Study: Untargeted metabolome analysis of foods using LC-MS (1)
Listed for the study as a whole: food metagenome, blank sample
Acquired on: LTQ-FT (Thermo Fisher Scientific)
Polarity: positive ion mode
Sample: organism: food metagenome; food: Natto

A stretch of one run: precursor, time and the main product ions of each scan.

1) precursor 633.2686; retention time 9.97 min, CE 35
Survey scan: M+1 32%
417.342	18
435.385	6
453.224	7
471.368	5
553.274	7
579.318	63
597.269	50
615.312	100

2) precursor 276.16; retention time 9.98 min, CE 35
129.066	6
147.049	5
240.216	8
257.294	8
258.196	100
259.166	27

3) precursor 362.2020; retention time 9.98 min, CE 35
129.001	14
130.014	7
147.025	24
181.014	6
198.226	7
199.125	10
216.019	52
217.111	9
230.178	5
234.128	45
297.313	5
309.210	19
326.104	9
327.235	15
338.877	7
344.207	100
345.278	78
353.225	11

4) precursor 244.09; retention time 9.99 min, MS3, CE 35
83.281	3
83.928	10
129.009	16
130.064	5
147.005	5
198.157	14
199.011	15
208.200	9
209.165	80
216.215	3
226.052	96
227.114	100

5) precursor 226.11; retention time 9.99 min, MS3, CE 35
129.046	34
150.930	25
156.991	3
165.200	4
180.134	12
184.165	12
198.097	54
208.107	95
209.160	100

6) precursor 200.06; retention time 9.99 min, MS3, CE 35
128.969	100
154.985	26
183.096	37

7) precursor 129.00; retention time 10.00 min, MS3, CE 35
83.922	100
101.006	9
111.148	7

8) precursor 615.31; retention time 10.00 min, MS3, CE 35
291.154	6
356.111	4
391.282	3
417.331	21
434.040	5
435.375	16
452.222	8
453.323	26
470.192	9
535.281	17
553.294	43
561.372	4
579.350	66
597.292	100
598.456	4

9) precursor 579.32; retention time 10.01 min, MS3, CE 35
210.089	3
255.171	20
417.315	100
535.539	7

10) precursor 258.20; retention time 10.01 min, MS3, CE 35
84.042	4
129.040	27
195.118	3
213.226	3
222.152	47
240.106	100
241.108	8

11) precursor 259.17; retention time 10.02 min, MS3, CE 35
83.826	8
85.042	4
129.092	17
130.075	17
147.212	3
196.211	4
223.168	56
241.128	100
242.208	15

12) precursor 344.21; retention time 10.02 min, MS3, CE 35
129.038	13
130.063	5
198.150	86
199.149	13
212.000	10
216.138	48
238.164	8
239.235	18
243.180	13
274.341	4
301.146	6
308.219	10
309.291	13
310.237	4
316.431	12
326.249	100
327.344	45
335.409	7

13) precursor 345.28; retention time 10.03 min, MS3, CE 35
129.016	37
130.076	8
147.187	11
199.060	11
240.169	21
248.267	17
258.081	8
266.105	22
282.943	14
297.407	15
299.049	18
300.071	15
301.306	10
309.307	91
310.244	23
323.350	9
327.173	100
328.189	52

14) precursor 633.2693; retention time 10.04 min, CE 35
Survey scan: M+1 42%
291.263	3
417.285	15
435.408	4
453.322	8
470.131	4
471.344	5
553.394	7
579.366	53
597.273	40
615.275	100

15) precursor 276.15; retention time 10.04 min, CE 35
129.026	8
129.965	3
147.085	4
240.090	10
257.186	8
258.154	100
259.225	23

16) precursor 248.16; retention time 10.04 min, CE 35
84.029	5
129.011	43
147.056	4
185.049	6
212.067	14
213.165	5
230.130	100
231.085	22
242.304	7

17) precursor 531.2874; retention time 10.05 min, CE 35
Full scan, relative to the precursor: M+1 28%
495.344	5
496.440	4
513.355	100
514.357	100

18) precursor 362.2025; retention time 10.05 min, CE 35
129.034	11
130.079	8
146.958	20
181.064	4
198.031	5
198.998	8
216.112	40
217.106	6
230.158	5
234.089	33
275.249	3
309.305	17
326.268	11
327.213	21
344.270	100
345.331	69

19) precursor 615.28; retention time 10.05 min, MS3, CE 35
273.081	3
291.200	9
373.298	5
399.072	3
417.200	25
435.285	16
452.199	9
453.330	27
470.207	3
517.643	4
535.410	18
536.452	8
553.443	29
561.240	5
579.355	61
597.278	100

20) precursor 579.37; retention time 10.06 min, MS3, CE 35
255.222	14
417.360	100
535.328	5

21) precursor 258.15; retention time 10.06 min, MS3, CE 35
128.958	31
195.104	4
222.157	54
240.087	100
241.198	12

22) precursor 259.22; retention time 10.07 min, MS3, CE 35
84.008	9
129.056	10
130.065	15
148.101	4
158.187	5
223.119	51
241.196	100
242.180	10

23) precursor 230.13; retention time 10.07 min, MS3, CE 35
83.876	19
128.955	85
167.134	5
185.092	25
186.158	21
212.109	100
213.155	80

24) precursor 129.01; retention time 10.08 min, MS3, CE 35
83.970	100
100.976	10

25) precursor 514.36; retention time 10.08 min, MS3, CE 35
212.122	8
222.046	21
239.159	21
240.104	61
257.131	30
258.171	30
275.247	23
323.135	7
324.270	8
350.219	11
351.293	15
368.180	72
386.162	6
462.338	10
479.324	16
480.332	10
496.332	38
497.365	100

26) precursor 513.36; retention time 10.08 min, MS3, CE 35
211.142	8
222.215	3
239.121	37
240.093	13
257.181	10
258.232	8
275.148	9
350.326	4
367.253	35
368.246	15
385.276	72
462.250	3
477.432	4
478.435	12
479.413	4
495.366	100
496.361	71
497.401	15

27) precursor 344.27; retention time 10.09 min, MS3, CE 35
129.173	8
130.125	11
151.080	7
168.175	11
198.136	66
199.149	12
212.104	16
216.041	46
228.123	12
238.139	10
239.193	26
256.361	14
308.172	19
309.361	19
326.260	100
327.248	37
328.290	8
335.771	10

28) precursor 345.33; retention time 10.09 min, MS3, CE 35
129.161	12
130.066	10
147.119	15
198.155	9
198.987	23
216.188	11
240.074	27
265.186	9
283.368	25
292.243	10
297.348	11
299.248	12
300.384	12
301.372	13
309.281	51
310.208	44
327.249	100
328.160	34

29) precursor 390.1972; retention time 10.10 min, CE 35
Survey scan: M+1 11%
172.035	12
173.108	11
190.052	24
226.062	7
243.230	6
244.102	9
256.129	6
261.101	9
262.178	5
319.293	34
328.183	7
337.319	5
354.245	13
355.221	25
371.251	13
372.232	100
373.217	18
381.057	5

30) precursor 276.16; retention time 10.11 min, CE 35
129.059	9
147.052	5
240.128	9
257.303	11
258.165	100
259.217	27

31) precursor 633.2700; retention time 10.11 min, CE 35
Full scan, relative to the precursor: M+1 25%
417.339	13
435.370	5
453.214	9
471.260	4
553.335	9
579.260	41
597.337	40
615.310	100

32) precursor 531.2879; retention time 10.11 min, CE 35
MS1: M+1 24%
385.376	4
495.359	4
496.363	5
513.385	92
514.327	100

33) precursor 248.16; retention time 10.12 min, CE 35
83.958	5
129.107	44
185.126	5
212.093	11
213.077	5
230.138	100
231.101	20
242.232	5

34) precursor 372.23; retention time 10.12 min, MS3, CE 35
127.078	7
129.078	10
155.100	5
172.123	67
172.988	11
190.158	16
226.090	10
238.154	14
283.216	13
285.382	11
297.193	4
301.137	22
336.199	15
337.200	23
338.312	4
354.274	100
355.264	53
356.302	5

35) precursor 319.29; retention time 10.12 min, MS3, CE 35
172.053	12
173.050	31
190.137	100
301.148	12

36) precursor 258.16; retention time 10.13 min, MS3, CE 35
84.056	3
128.993	34
195.064	4
222.089	55
240.129	100
241.167	11

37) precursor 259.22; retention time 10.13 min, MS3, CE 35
83.966	17
84.906	6
129.082	20
129.976	19
195.214	4
196.023	3
223.189	56
241.098	100
242.087	21

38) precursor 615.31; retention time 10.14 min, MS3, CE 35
225.062	4
291.254	15
373.355	5
391.296	4
417.308	17
435.300	15
452.219	6
453.246	42
469.862	6
487.425	4
534.930	5
535.531	23
553.301	42
561.195	4
578.790	8
579.391	55
597.260	100
598.515	5

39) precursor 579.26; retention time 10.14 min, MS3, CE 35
255.283	20
417.263	100
535.343	10

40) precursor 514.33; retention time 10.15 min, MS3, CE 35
222.149	28
223.046	14
239.086	12
240.139	70
257.284	30
258.211	30
275.182	25
350.250	13
351.268	31
368.216	83
386.128	12
434.366	7
452.375	6
462.294	9
479.393	27
480.459	17
496.350	34
497.418	100

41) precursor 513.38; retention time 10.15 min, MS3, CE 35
211.054	5
222.187	6
239.083	55
240.199	18
257.210	14
258.157	18
275.223	10
324.347	3
349.352	3
350.371	5
367.246	46
368.193	21
385.258	68
478.450	14
479.369	9
495.326	100
496.321	83
497.381	16

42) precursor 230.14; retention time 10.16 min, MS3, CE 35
83.947	28
129.080	75
169.156	4
185.058	21
186.139	22
195.109	6
212.063	100
213.131	89

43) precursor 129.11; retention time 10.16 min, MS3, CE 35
83.981	100
100.962	11
110.960	7

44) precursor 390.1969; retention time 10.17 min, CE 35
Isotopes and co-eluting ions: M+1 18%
128.020	4
172.017	17
173.077	11
190.113	32
226.073	5
244.106	9
256.226	8
261.060	5
262.200	5
285.242	3
301.287	8
319.166	48
328.168	7
337.254	7
354.254	11
355.230	28
372.189	100
373.227	23

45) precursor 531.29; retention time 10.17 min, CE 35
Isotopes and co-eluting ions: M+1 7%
385.238	3
495.342	4
496.389	4
513.385	85
514.355	100

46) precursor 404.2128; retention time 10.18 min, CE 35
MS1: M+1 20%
222.255	6
223.060	4
240.141	36
241.111	10
258.118	55
275.108	4
276.188	12
289.242	3
368.289	8
369.271	5
385.328	15
386.305	100
387.401	52

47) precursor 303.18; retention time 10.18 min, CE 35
157.070	11
175.157	5
244.184	7
267.206	18
268.177	10
269.092	7
285.185	27
286.249	100
293.900	13

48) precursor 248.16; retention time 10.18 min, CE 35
83.918	5
128.981	41
147.095	3
185.035	5
212.072	10
213.111	5
230.136	100
231.118	24
238.872	3

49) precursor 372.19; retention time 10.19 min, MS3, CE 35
127.042	10
127.999	5
147.005	3
155.057	6
172.036	70
173.042	7
190.010	13
225.993	9
238.086	9
283.146	11
297.296	6
301.141	30
311.129	4
336.191	15
337.216	29
338.094	5
354.212	100
355.281	46

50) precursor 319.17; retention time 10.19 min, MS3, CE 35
171.908	9
173.012	29
190.058	100
301.265	5

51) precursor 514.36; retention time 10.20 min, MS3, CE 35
147.016	6
222.198	29
239.328	20
240.155	55
257.139	41
258.078	28
275.203	35
323.198	7
324.210	9
350.252	19
351.157	27
368.235	87
369.264	5
452.247	8
462.485	12
479.176	29
496.427	33
497.338	100

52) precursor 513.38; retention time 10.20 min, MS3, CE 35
222.226	4
239.192	59
240.078	25
257.133	18
258.259	20
275.160	12
324.203	4
349.286	5
351.293	8
367.285	47
368.198	23
369.367	4
385.230	95
478.284	11
479.274	9
495.406	100
496.380	75
497.473	23

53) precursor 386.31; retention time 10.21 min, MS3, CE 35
129.099	5
129.998	8
147.052	23
211.995	15
222.294	6
239.379	17
240.195	100
254.182	7
258.133	38
271.079	10
272.184	6
314.220	21
350.266	8
351.359	7
352.178	7
368.247	94
369.240	62
370.229	6

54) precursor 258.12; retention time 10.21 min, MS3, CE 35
129.072	4
223.031	34
240.038	100
241.160	56

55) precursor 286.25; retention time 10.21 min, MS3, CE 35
140.055	3
154.188	4
157.286	8
158.138	25
208.121	24
209.028	6
226.113	33
227.127	48
240.375	8
241.249	17
243.173	4
251.208	23
252.115	19
268.214	43
269.119	100

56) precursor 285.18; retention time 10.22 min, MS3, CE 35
208.084	9
225.247	7
226.167	5
227.020	3
241.310	3
249.168	3
251.110	9
267.162	100
268.163	26
269.227	9

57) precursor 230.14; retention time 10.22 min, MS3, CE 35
84.033	22
128.979	85
169.058	5
185.023	26
186.068	28
195.093	6
212.130	81
213.071	100

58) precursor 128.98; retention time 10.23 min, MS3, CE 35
83.957	100
100.925	13
110.962	9

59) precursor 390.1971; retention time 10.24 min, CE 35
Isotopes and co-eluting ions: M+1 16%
172.034	21
172.976	12
190.067	33
226.124	4
244.202	6
256.184	7
301.146	8
319.192	46
328.185	12
329.179	4
337.188	6
354.306	13
355.203	28
372.232	100
373.325	19

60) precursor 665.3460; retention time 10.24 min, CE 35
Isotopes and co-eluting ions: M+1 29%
275.321	3
390.297	100
391.324	8
647.924	7

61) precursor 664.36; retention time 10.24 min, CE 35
257.227	9
275.330	32
390.288	75
403.379	8
417.231	11
452.231	8
461.419	42
462.432	22
481.128	10
534.434	11
592.217	17
620.689	8
629.022	13
634.152	8
645.769	40
646.488	100
647.369	31
655.950	13

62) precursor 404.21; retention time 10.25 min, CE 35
129.078	4
222.178	6
223.132	5
240.128	34
241.174	8
257.306	8
258.142	56
259.050	3
276.175	11
289.270	3
351.279	3
368.320	6
369.278	3
385.431	22
386.304	100
387.253	49

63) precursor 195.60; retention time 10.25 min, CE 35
173.085	100
177.832	6

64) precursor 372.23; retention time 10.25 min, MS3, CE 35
127.099	10
129.085	4
155.128	8
172.072	90
173.058	10
190.125	17
201.134	4
226.113	4
238.187	10
283.307	12
301.220	43
309.160	9
310.516	5
336.234	10
337.196	33
354.165	100
355.219	33

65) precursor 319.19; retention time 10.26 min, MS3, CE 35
172.157	13
173.001	23
190.102	100
301.208	10

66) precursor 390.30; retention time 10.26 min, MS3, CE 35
127.842	9
155.056	5
172.465	8
173.118	20
190.060	50
256.198	20
262.368	4
275.537	6
284.302	4
301.322	8
319.246	54
328.362	7
329.068	8
354.090	9
355.228	36
372.277	100
373.220	5
374.408	6

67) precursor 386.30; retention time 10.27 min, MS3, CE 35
129.156	3
129.926	7
147.041	12
212.106	13
240.063	100
241.034	5
254.211	4
258.122	32
314.383	13
315.284	4
350.245	4
351.171	5
368.250	89
369.296	44
370.329	10

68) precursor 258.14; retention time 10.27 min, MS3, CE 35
129.068	3
222.999	26
240.053	100
241.146	42

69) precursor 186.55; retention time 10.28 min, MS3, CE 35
127.015	26
147.048	3
149.999	5
155.180	8
157.959	5
164.027	68
168.331	4
169.077	8
172.197	97
177.796	100

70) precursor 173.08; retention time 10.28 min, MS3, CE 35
128.026	7
155.470	9
164.441	100

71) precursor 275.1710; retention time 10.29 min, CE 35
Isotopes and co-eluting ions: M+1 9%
129.041	10
129.940	4
147.032	12
239.181	5
240.122	5
257.172	51
258.136	100

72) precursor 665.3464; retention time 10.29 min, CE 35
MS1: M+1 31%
275.177	6
346.177	6
381.775	10
390.241	96
442.797	7
448.173	14
482.409	7
492.390	8
510.009	16
519.274	10
528.300	10
545.456	7
577.762	12
603.356	9
630.574	22
635.380	9
647.352	100
648.381	29

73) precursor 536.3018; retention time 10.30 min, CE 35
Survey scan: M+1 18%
261.278	22
262.180	11
275.238	17
276.212	26
285.085	5
319.376	11
374.343	7
390.180	100
404.058	14
411.805	6
416.458	8
482.571	8
499.989	28
501.223	7
517.318	33
518.429	49
519.373	14
527.269	15

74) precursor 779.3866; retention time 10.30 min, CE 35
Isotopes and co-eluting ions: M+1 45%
377.324	7
390.286	100
437.145	6
438.674	8
443.896	18
518.396	8
521.435	12
529.257	11
541.416	10
598.327	6
632.493	9
641.557	10
650.117	7
651.366	6
713.492	12
744.472	6
760.633	9
761.600	33
